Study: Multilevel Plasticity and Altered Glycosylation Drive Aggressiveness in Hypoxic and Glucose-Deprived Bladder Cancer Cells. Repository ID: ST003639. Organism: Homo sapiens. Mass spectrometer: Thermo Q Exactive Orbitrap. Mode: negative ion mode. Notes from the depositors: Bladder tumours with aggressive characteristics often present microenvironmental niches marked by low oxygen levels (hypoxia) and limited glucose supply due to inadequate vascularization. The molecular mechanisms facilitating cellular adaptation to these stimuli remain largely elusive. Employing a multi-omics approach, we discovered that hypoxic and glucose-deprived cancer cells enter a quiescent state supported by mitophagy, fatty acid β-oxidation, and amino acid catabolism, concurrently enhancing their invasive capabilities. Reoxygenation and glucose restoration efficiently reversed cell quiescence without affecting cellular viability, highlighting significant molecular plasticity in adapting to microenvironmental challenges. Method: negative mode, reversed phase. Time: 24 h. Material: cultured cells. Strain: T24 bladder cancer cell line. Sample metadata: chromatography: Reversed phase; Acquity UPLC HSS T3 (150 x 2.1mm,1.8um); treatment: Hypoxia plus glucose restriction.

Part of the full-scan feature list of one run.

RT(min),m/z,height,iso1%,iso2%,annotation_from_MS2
1.84,207.931,2.2e6,-,-,
1.84,156.939,1.1e6,-,-,
1.97,203.083,1.8e6,-,-,
1.99,198.033,5.6e7,9,32,
1.99,178.978,2.1e7,3,1,
1.99,150.982,6.8e6,-,-,
1.99,343.964,3.6e6,14,32,
1.99,206.973,1.8e6,5,-,
1.99,327.992,1.8e6,10,34,
1.99,350.926,1.6e6,-,-,
1.99,266.021,1.5e6,-,-,
1.99,333.935,1.3e6,-,-,
1.99,325.904,1.1e6,-,-,
1.99,349.920,8.8e5,-,-,
1.99,360.955,8.6e5,-,-,
1.99,286.008,8.3e5,-,-,
1.99,332.014,8.3e5,-,-,
1.99,335.933,8.2e5,-,-,
1.99,181.006,7.9e5,-,-,
1.99,342.956,7.6e5,-,-,
1.99,162.056,6.7e5,-,-,
2.02,145.050,4.2e6,6,-,
2.02,256.956,1.7e6,-,-,
2.15,277.124,1.7e6,-,-,
2.34,159.066,1.1e6,-,-,
2.39,165.019,2.1e6,8,-,
2.52,186.113,2.7e6,-,-,
2.54,168.887,2.1e6,-,-,
2.61,209.046,7.7e6,11,-,
2.65,167.038,9.4e5,-,-,
2.69,131.071,7.4e5,-,-,
2.72,173.082,6.8e6,9,-,
2.74,228.961,5.5e6,2,-,
2.76,159.102,1.6e6,9,-,
2.85,195.968,7.3e5,-,-,
2.89,171.066,1.1e6,8,-,
2.91,353.050,2.1e6,20,-,
2.91,307.113,9.8e5,-,-,
2.95,343.141,1.9e6,19,-,
3.06,157.087,8.4e5,-,-,
3.15,187.097,1.5e7,10,-,
3.15,287.023,8.9e5,-,-,
3.17,281.011,2.0e6,-,-,
3.17,226.028,1.6e6,-,-,
3.26,146.938,6.3e6,-,-,
3.26,240.044,1.0e6,-,-,
3.32,214.145,2.0e6,12,-,
3.41,145.086,3.4e6,7,-,
3.41,121.029,1.9e6,6,-,
3.50,250.908,1.0e6,-,-,
3.59,296.982,9.0e5,-,-,
3.61,182.988,3.3e7,4,-,
3.61,112.985,1.4e7,2,-,
3.61,228.994,6.5e6,5,-,
3.61,132.991,1.4e6,-,-,
3.61,366.986,1.2e6,-,-,
3.63,245.985,3.3e6,3,-,
3.69,201.113,1.1e6,-,-,
3.72,230.140,2.1e6,10,-,
3.72,159.102,1.8e6,9,-,
3.74,171.102,9.6e5,10,-,
3.76,138.019,1.3e6,9,-,
3.76,168.103,1.1e6,-,-,
3.85,228.161,2.4e6,14,-,
4.06,190.928,8.1e6,-,-,
4.09,146.938,6.8e6,-,-,
4.09,308.865,1.7e6,-,-,
4.20,159.102,8.0e5,-,-,
4.26,211.098,1.0e6,-,-,
4.26,215.129,9.8e5,-,-,
4.26,325.855,6.9e5,-,-,
4.35,104.927,7.2e5,-,-,
4.37,224.909,6.1e6,-,-,
4.37,183.005,7.5e5,-,-,
4.39,242.177,2.0e7,14,1,C13H24NO3-
4.39,342.102,7.8e5,19,-,
4.43,171.102,2.2e6,10,-,
4.52,320.887,2.8e6,-,-,
4.52,103.919,1.2e6,-,-,
4.54,401.089,9.4e5,21,-,
4.61,102.948,1.3e6,-,-,
4.78,194.905,7.9e5,-,-,
4.91,251.097,3.2e6,11,5,
4.96,195.906,1.2e6,-,-,
4.96,173.118,1.0e6,10,-,
5.00,337.878,7.4e5,-,-,
5.02,240.911,3.2e6,-,-,
5.07,183.103,8.3e5,-,-,
5.09,221.082,1.6e6,15,-,
5.09,209.085,1.5e6,9,-,
5.09,236.980,1.1e6,7,-,
5.24,484.270,7.0e6,22,4,
5.35,299.199,1.7e6,15,-,
5.44,484.269,8.9e7,23,4,LPC 12:0; C20H42NO7P [M+HCOO]-
5.44,501.260,6.0e6,21,4,
5.44,474.241,5.1e6,22,29,
5.44,923.542,2.7e6,46,15,
5.44,170.871,2.0e6,-,-,
5.44,126.880,1.9e6,-,-,
5.44,180.899,1.8e6,-,-,
5.44,552.258,1.6e6,23,-,
5.44,536.231,1.4e6,27,-,
5.44,163.928,1.4e6,-,-,
5.44,136.909,1.3e6,-,-,
5.44,172.868,1.3e6,-,-,
5.44,180.973,1.3e6,-,-,
5.44,128.877,1.3e6,-,-,
5.44,155.897,7.8e5,-,-,
5.46,197.890,6.2e6,-,-,
5.46,162.839,3.8e6,-,-,
5.46,207.919,3.0e6,-,-,
5.46,424.248,2.7e6,19,-,
5.46,153.899,2.5e6,-,-,
5.46,584.195,2.2e6,29,6,
5.46,152.978,2.2e6,-,-,
5.46,630.201,2.1e6,23,6,
5.46,614.228,2.0e6,23,5,
5.46,199.887,2.0e6,-,-,
5.46,123.901,1.3e6,-,-,
5.46,230.956,8.6e5,-,-,
5.46,629.204,7.2e5,-,-,
5.48,191.855,1.7e6,-,-,
5.48,185.866,9.8e5,-,-,
5.50,187.861,1.7e7,-,-,
5.50,239.060,2.8e6,-,-,
5.50,355.030,2.4e6,18,11,
5.50,143.865,1.7e6,-,-,
5.50,270.208,1.1e6,21,-,
5.50,294.983,9.3e5,-,-,
5.50,223.029,7.4e5,-,-,
5.52,214.880,1.7e7,-,-,
5.52,216.877,5.4e6,2,-,
5.52,168.887,3.5e6,2,33,
5.52,141.867,2.9e6,-,-,
5.52,122.893,1.4e6,-,-,
5.52,180.919,1.2e6,-,-,
5.52,212.885,1.1e6,-,-,
5.52,223.912,8.0e5,-,-,
5.55,241.900,6.9e6,-,-,
5.55,186.898,7.1e5,-,-,
5.76,158.978,2.6e6,-,-,
5.83,143.107,7.8e5,-,-,
5.98,145.941,1.4e6,-,-,
5.98,293.177,1.2e6,19,-,
6.12,146.961,1.0e6,-,-,
6.14,174.956,1.5e7,-,-,
6.14,191.946,3.0e6,-,-,
6.14,164.927,1.8e6,-,-,
6.14,189.931,1.7e6,-,-,
6.18,240.903,9.1e5,-,-,
6.20,225.927,7.0e5,-,-,
6.36,512.301,3.0e6,24,-,LPC 14:0; C22H46NO7P [M+HCOO]-
6.36,304.915,1.4e6,-,-,
6.51,239.129,2.3e6,13,-,
6.55,210.867,1.1e6,-,-,
6.58,498.264,8.6e6,27,5,LPE 20:5; C25H42NO7P [M-H]-
6.58,327.230,7.8e5,17,-,
6.58,512.301,6.7e5,25,-,
6.60,162.839,4.3e6,-,-,
6.62,586.317,3.3e6,30,6,LPC 20:5; C28H48NO7P [M+HCOO]-
6.62,287.082,1.9e6,14,-,
6.62,157.123,1.6e6,9,-,
6.62,303.055,1.5e6,12,-,
6.69,450.264,5.6e6,23,3,LPE 16:1; C21H42NO7P [M-H]-
6.71,162.839,4.2e6,-,-,
6.71,194.082,2.8e6,11,-,
6.71,158.978,2.3e6,-,-,
6.73,538.317,6.8e6,27,5,
6.77,242.083,4.2e6,15,-,
6.82,158.978,2.5e6,-,-,
6.95,162.839,4.8e6,-,-,
6.99,160.842,5.3e6,-,-,
6.99,255.234,2.5e6,19,-,
6.99,444.335,1.9e6,26,-,
7.04,208.937,6.9e5,-,-,
7.06,213.883,1.2e6,-,-,
7.12,476.280,2.2e6,25,-,LPE 18:2; C23H44NO7P [M-H]-
7.15,654.239,6.9e5,39,-,
7.17,500.280,3.5e7,27,5,
7.17,524.280,2.4e7,31,6,LPE 22:6; C27H44NO7P [M-H]-
7.17,189.858,1.0e7,-,-,
7.17,162.839,6.4e6,-,-,
7.17,564.332,1.7e6,31,-,LPC 18:2; C26H50NO7P [M+HCOO]-
7.17,630.238,9.4e5,33,-,
7.21,612.333,6.5e6,36,7,
7.21,281.249,9.0e5,20,-,
7.23,588.333,1.5e7,33,7,LPC 20:4; C28H50NO7P [M+HCOO]-
7.23,605.323,1.3e6,33,-,
7.23,578.304,1.1e6,28,30,
7.32,158.978,2.2e6,-,-,
7.34,552.333,7.2e5,30,-,
7.39,313.080,2.6e6,-,-,
7.39,171.139,8.9e5,10,-,
7.39,301.098,7.4e5,-,-,
7.45,526.296,2.1e7,30,5,LPE 22:5; C27H46NO7P [M-H]-
7.48,158.978,2.1e6,-,-,
7.50,614.348,7.4e6,35,7,LPC 22:5; C30H52NO7P [M+HCOO]-
7.50,162.839,6.6e6,-,-,
7.50,631.339,7.3e5,37,-,
7.52,452.280,3.9e6,23,4,LPE 16:0; C21H44NO7P [M-H]-
